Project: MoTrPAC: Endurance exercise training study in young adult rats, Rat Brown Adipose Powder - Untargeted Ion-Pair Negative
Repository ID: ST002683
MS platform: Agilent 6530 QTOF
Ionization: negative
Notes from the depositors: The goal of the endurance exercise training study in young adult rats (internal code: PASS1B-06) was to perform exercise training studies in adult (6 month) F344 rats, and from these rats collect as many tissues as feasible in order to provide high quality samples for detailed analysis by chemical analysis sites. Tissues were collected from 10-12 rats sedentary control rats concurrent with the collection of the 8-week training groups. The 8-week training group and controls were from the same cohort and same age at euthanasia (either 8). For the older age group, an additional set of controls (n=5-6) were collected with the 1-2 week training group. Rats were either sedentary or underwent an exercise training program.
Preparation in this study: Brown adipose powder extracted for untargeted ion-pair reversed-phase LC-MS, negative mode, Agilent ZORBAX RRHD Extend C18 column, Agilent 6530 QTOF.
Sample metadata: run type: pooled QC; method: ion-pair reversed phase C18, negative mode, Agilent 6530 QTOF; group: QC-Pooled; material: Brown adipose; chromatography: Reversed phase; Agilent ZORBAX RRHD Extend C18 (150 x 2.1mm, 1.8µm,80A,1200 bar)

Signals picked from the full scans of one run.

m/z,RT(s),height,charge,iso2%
883.050,808,2.1e3,-,-
645.031,809,6.0e3,-,-
725.034,809,5.3e3,-,-
681.030,809,4.9e3,-,-
699.036,809,4.8e3,-,-
605.024,809,4.8e3,-,-
805.048,809,4.5e3,-,-
809.046,809,3.9e3,-,-
821.049,809,3.5e3,-,-
531.013,809,3.5e3,-,-
594.026,809,3.4e3,-,-
857.054,809,3.0e3,1,-
871.063,809,2.1e3,1,-
316.921,810,8.4e3,-,-
741.041,810,6.0e3,-,-
757.041,810,5.4e3,-,-
663.030,810,5.4e3,-,-
755.045,810,5.2e3,-,-
743.040,810,4.7e3,1,-
507.008,810,3.6e3,-,-
676.042,810,3.5e3,-,-
642.040,810,3.2e3,-,-
827.055,810,3.1e3,-,-
670.038,810,3.0e3,-,-
736.048,810,2.9e3,-,-
861.061,810,2.9e3,-,-
772.049,810,2.5e3,-,-
875.068,810,2.5e3,-,-
705.039,811,5.6e3,-,-
739.041,811,4.9e3,-,-
779.048,811,4.8e3,1,78
714.041,811,2.9e3,-,-
863.057,811,2.9e3,-,-
826.042,811,2.6e3,-,-
602.027,811,2.5e3,-,-
574.022,811,2.1e3,-,-
891.062,811,2.0e3,-,-
665.033,812,5.9e3,1,-
783.053,812,4.7e3,-,-
777.041,812,4.6e3,-,-
819.052,812,4.2e3,-,-
825.055,812,3.4e3,-,-
843.055,812,3.1e3,-,-
698.049,812,2.6e3,-,-
586.016,812,2.2e3,-,-
895.057,812,2.1e3,-,-
464.301,813,5.8e3,-,-
727.035,813,5.4e3,-,-
719.039,813,5.2e3,1,-
527.296,813,4.6e3,-,-
763.039,813,4.1e3,1,-
801.051,813,4.0e3,-,-
694.040,813,3.4e3,-,-
686.044,813,3.1e3,-,-
674.043,813,3.1e3,-,-
680.041,813,3.1e3,-,-
839.053,813,2.9e3,-,-
588.024,813,2.5e3,-,-
893.059,813,2.1e3,-,-
241.145,814,7.4e3,-,-
711.038,814,6.5e3,1,80
729.039,814,5.7e3,1,-
745.037,814,5.6e3,-,-
707.038,814,5.2e3,-,-
761.043,814,4.6e3,-,-
717.040,814,4.4e3,-,-
735.043,814,4.3e3,-,-
322.170,814,4.1e3,-,-
791.048,814,4.1e3,-,-
803.046,814,3.9e3,1,-
849.055,814,3.0e3,-,-
598.033,814,2.8e3,-,-
794.051,814,2.6e3,-,-
604.023,814,2.5e3,-,-
487.007,814,2.5e3,-,-
596.036,814,2.5e3,-,-
650.025,814,2.5e3,-,-
622.033,814,2.1e3,-,-
778.055,814,2.1e3,-,-
416.276,814,2.0e3,-,-
477.006,814,2.0e3,-,-
637.021,815,5.6e3,-,-
667.031,815,4.7e3,1,-
703.041,815,4.6e3,-,-
673.030,815,4.6e3,-,-
765.043,815,4.5e3,1,-
771.044,815,4.2e3,-,-
559.016,815,3.6e3,-,-
621.021,815,3.6e3,-,-
706.040,815,3.3e3,-,-
742.046,815,3.3e3,-,-
652.038,815,3.1e3,-,-
656.044,815,3.1e3,-,-
650.034,815,3.0e3,-,-
682.029,815,3.0e3,-,-
672.045,815,2.8e3,-,-
845.059,815,2.7e3,-,-
867.056,815,2.6e3,-,-
732.047,815,2.6e3,-,-
851.059,815,2.5e3,-,-
820.056,815,2.3e3,-,-
877.070,815,2.1e3,-,-
702.065,816,1.0e4,-,-
683.035,816,6.3e3,1,-
872.028,816,6.2e3,-,-
695.033,816,6.0e3,1,-
715.039,816,5.8e3,-,-
709.036,816,5.5e3,1,-
957.002,816,5.4e3,-,-
669.026,816,5.3e3,-,-
687.038,816,4.9e3,-,-
753.047,816,4.6e3,1,-
749.043,816,4.5e3,-,-
664.031,816,3.7e3,-,-
813.052,816,3.6e3,1,-
1041.978,816,3.6e3,-,-
738.051,816,3.6e3,-,-
678.039,816,3.5e3,-,-
690.044,816,3.3e3,-,-
722.043,816,3.2e3,-,-
1126.956,816,3.1e3,-,-
692.045,816,3.0e3,-,-
873.047,816,3.0e3,-,-
654.040,816,3.0e3,-,-
768.055,816,2.9e3,-,-
760.046,816,2.8e3,-,-
784.058,816,2.6e3,-,-
802.056,816,2.3e3,-,-
849.062,816,2.3e3,-,-
436.999,816,2.2e3,-,-
493.006,816,2.1e3,-,-
570.015,816,2.1e3,-,-
693.036,817,5.3e3,-,-
747.041,817,5.3e3,-,-
725.040,817,4.6e3,1,-
724.044,817,2.9e3,-,-
812.052,817,2.8e3,-,-
517.010,817,2.7e3,-,-
831.064,817,2.7e3,-,-
780.050,817,2.6e3,-,-
734.053,817,2.5e3,-,-
818.061,817,2.4e3,-,-
863.068,817,2.4e3,1,-
664.355,817,2.4e3,-,-
857.062,817,2.2e3,-,-
811.060,818,3.3e3,-,-
758.051,818,3.0e3,-,-
770.053,818,2.8e3,-,-
778.046,818,2.5e3,-,-
525.009,818,2.3e3,-,-
800.059,818,2.2e3,-,-
696.382,818,2.1e3,-,-
445.200,819,4.2e3,-,-
544.340,819,4.0e3,-,-
473.268,819,3.6e3,-,-
728.044,819,3.2e3,-,-
752.053,819,3.0e3,-,-
704.046,819,2.8e3,-,-
718.046,819,2.7e3,-,-
684.037,819,2.6e3,-,-
600.019,819,2.4e3,-,-
796.058,819,2.1e3,-,-
844.061,819,2.0e3,-,-
840.057,819,2.0e3,-,-
751.038,820,4.4e3,-,-
657.032,820,4.3e3,-,-
731.028,820,4.2e3,-,-
829.060,820,3.3e3,-,-
430.292,820,3.3e3,-,-
571.014,820,2.8e3,-,-
836.063,820,2.6e3,-,-
630.035,820,2.5e3,-,-
616.024,820,2.5e3,-,-
822.061,820,2.4e3,-,-
806.052,820,2.4e3,-,-
838.057,820,2.2e3,-,-
624.022,820,2.1e3,-,-
362.158,821,6.1e3,-,-
687.023,821,4.7e3,-,-
593.022,821,3.9e3,1,-
740.046,821,3.6e3,-,-
359.186,821,3.5e3,-,-
589.016,821,3.2e3,-,-
569.012,821,3.1e3,-,-
760.054,821,2.9e3,-,-
810.056,821,2.1e3,-,-
733.038,822,5.4e3,1,-
677.029,822,4.3e3,-,-
776.050,822,2.8e3,-,-
698.040,822,2.8e3,-,-
790.052,822,2.8e3,-,-
835.049,822,2.7e3,-,-
756.044,822,2.7e3,-,-
748.052,822,2.6e3,-,-
782.057,822,2.6e3,-,-
798.052,822,2.5e3,-,-
816.058,822,2.5e3,-,-
808.059,822,2.4e3,-,-
636.030,822,2.2e3,-,-
828.054,822,2.1e3,-,-
1081.718,823,7.2e3,-,-
1166.696,823,5.6e3,-,-
645.025,823,3.8e3,-,-
738.045,823,2.7e3,-,-
662.033,823,2.7e3,-,-
760.041,823,2.5e3,-,-
762.044,823,2.5e3,-,-
830.058,823,2.1e3,-,-
702.040,824,3.0e3,-,-
577.016,824,2.9e3,-,-
750.051,824,2.7e3,-,-
748.045,824,2.7e3,-,-
792.054,824,2.5e3,-,-
736.055,824,2.5e3,-,-
700.042,824,2.3e3,-,-
559.006,824,2.2e3,-,-
495.006,824,2.2e3,-,-
537.344,825,9.8e3,1,-
625.021,825,3.0e3,-,-
795.041,825,2.9e3,-,-
640.040,825,2.0e3,-,-
231.943,826,5.2e3,-,-
473.221,826,4.3e3,-,-
141.017,826,3.5e3,-,-
678.035,826,3.0e3,-,-
611.017,826,2.8e3,-,-
774.048,826,2.6e3,-,-
768.044,826,2.5e3,-,-
672.049,826,2.4e3,-,-
838.543,827,8.8e3,1,-
515.315,827,4.7e3,-,-
796.497,827,3.9e3,-,-
525.344,827,3.7e3,-,-
782.481,827,3.5e3,-,-
621.362,827,3.3e3,-,-
280.159,827,3.1e3,-,-
730.041,827,2.8e3,-,-
834.057,827,2.7e3,-,-
551.007,827,2.5e3,-,-
529.007,827,2.0e3,-,-
655.015,828,3.7e3,-,-
712.412,828,3.2e3,-,-
749.048,828,3.2e3,-,-
803.058,828,2.7e3,-,-
541.003,828,2.5e3,-,-
806.061,828,2.3e3,-,-
352.245,828,2.2e3,-,-
696.034,829,2.7e3,-,-
634.018,829,2.6e3,-,-
510.268,829,2.5e3,-,-
532.248,829,2.5e3,-,-
796.048,829,2.2e3,-,-
711.025,830,3.7e3,-,-
726.037,830,2.8e3,-,-
768.057,830,2.6e3,-,-
964.264,830,2.6e3,-,-
832.060,830,2.4e3,-,-
824.065,830,2.1e3,-,-
498.289,831,7.4e3,1,-
719.028,831,4.0e3,-,-
988.265,831,2.3e3,-,-
613.018,831,2.2e3,-,-
911.762,832,9.7e3,-,-
496.303,832,5.9e3,-,-
717.025,832,2.6e3,-,-
575.011,832,2.2e3,-,-
656.049,832,2.1e3,-,-
287.121,833,8.6e3,-,-
834.048,833,2.2e3,-,-
565.008,833,2.1e3,-,-
1165.051,833,2.1e3,-,-
573.001,834,2.4e3,-,-
868.064,835,4.7e3,-,-
475.284,835,4.7e3,-,-
426.262,835,3.6e3,-,-
1115.051,835,2.2e3,-,-
758.038,835,2.2e3,-,-
607.010,835,2.2e3,-,-
499.287,836,6.9e3,1,-
633.011,836,2.7e3,-,-
661.019,836,2.6e3,-,-
673.012,836,2.3e3,-,-
472.260,838,2.8e3,-,-
1069.046,838,2.1e3,-,-
391.289,839,2.5e3,-,-
1111.051,839,2.4e3,-,-
1057.048,839,2.3e3,-,-
1197.055,839,2.3e3,-,-
546.268,839,2.1e3,-,-
471.263,840,5.8e3,-,-
1166.694,840,5.7e3,-,-
920.242,840,4.6e3,1,-
1097.049,840,2.8e3,-,-
1161.060,840,2.7e3,-,-
1181.059,840,2.7e3,-,-
1153.062,840,2.4e3,-,-
1143.054,840,2.3e3,-,-
1067.046,840,2.1e3,-,-
826.023,840,2.0e3,-,-
1105.051,842,3.0e3,-,-
1137.054,842,2.9e3,-,-
1135.056,842,2.9e3,-,-
1117.049,842,2.8e3,-,-
1125.051,842,2.7e3,-,-
1119.053,842,2.7e3,-,-
985.034,842,2.6e3,-,-
1159.056,842,2.5e3,-,-
1187.054,842,2.5e3,-,-
1085.051,842,2.5e3,1,-
1039.034,842,2.4e3,-,-
1103.052,842,2.4e3,-,-
1185.056,842,2.4e3,-,-
1077.046,842,2.4e3,-,-
1127.055,842,2.4e3,-,-
1051.042,842,2.3e3,-,-
1045.044,842,2.3e3,-,-
1147.054,842,2.3e3,-,-
991.041,842,2.2e3,-,-
1113.053,842,2.2e3,-,-
1041.044,842,2.2e3,-,-
1083.047,842,2.2e3,1,-
1019.041,842,2.1e3,-,-
1190.061,843,2.1e3,-,-
1155.015,844,2.8e3,-,-
1087.016,844,2.6e3,-,-
986.990,844,2.2e3,-,-
391.273,844,2.1e3,-,-
132.919,845,4.2e3,-,-
1017.012,845,2.2e3,-,-
1179.013,846,2.9e3,-,-
1113.015,846,2.8e3,-,-
1069.013,846,2.7e3,-,-
1014.019,846,2.3e3,-,-
1046.014,846,2.2e3,-,-
1062.023,846,2.1e3,-,-
1076.012,847,2.0e3,-,-
1197.000,848,3.8e3,-,-
534.238,848,3.7e3,-,-
1168.999,848,3.3e3,-,-
494.267,848,3.1e3,-,-
789.157,848,2.1e3,-,-
1148.998,849,4.0e3,-,-
1136.996,849,3.5e3,-,-
449.311,849,3.3e3,-,-
1157.001,849,3.2e3,-,-
1030.990,849,3.1e3,-,-
467.265,849,2.9e3,-,-
911.721,850,9.9e3,-,-
1081.668,850,8.0e3,-,-
1102.996,850,3.7e3,-,-
1162.998,850,3.5e3,-,-
1138.993,850,3.1e3,-,-
1060.991,850,3.1e3,-,-
1022.988,850,2.8e3,-,-
1010.991,850,2.6e3,-,-
1004.992,850,2.4e3,-,-
295.123,850,2.2e3,-,-
938.986,850,2.1e3,-,-
942.992,850,2.0e3,-,-
350.184,851,7.3e3,-,-
1166.998,851,3.5e3,-,-
1118.998,851,3.4e3,-,-
1171.000,851,3.3e3,-,-
1096.997,851,3.2e3,-,-
1160.997,851,3.2e3,-,-
1155.000,851,3.2e3,-,-
1036.993,851,3.1e3,-,-
1112.999,851,3.1e3,1,-
1111.003,851,3.0e3,-,-
996.988,851,2.7e3,-,-
944.994,851,2.2e3,-,-
974.978,851,2.1e3,-,-
999.996,851,2.1e3,-,-
231.934,852,5.6e3,-,-
1187.001,852,3.3e3,-,-
1191.000,852,3.2e3,-,-
1016.249,852,3.1e3,1,-
1100.998,852,3.1e3,-,-
1152.998,852,3.1e3,-,-
1046.990,852,3.1e3,-,-
1042.993,852,3.0e3,-,-
1018.991,852,2.8e3,-,-
1050.993,852,2.8e3,-,-
1070.991,852,2.7e3,-,-
994.989,852,2.6e3,-,-
960.995,852,2.4e3,-,-
946.991,852,2.3e3,-,-
924.989,852,2.2e3,-,-
564.268,853,7.8e3,1,-
283.124,853,3.6e3,-,-
1076.992,853,3.5e3,-,-
1116.996,853,3.3e3,-,-
1054.994,853,3.2e3,-,-
1126.997,853,3.2e3,-,-
1120.998,853,3.0e3,1,-
1141.001,853,3.0e3,-,-
1078.995,853,3.0e3,-,-
1034.994,853,2.9e3,-,-
225.916,853,2.4e3,-,-
948.991,853,2.2e3,-,-
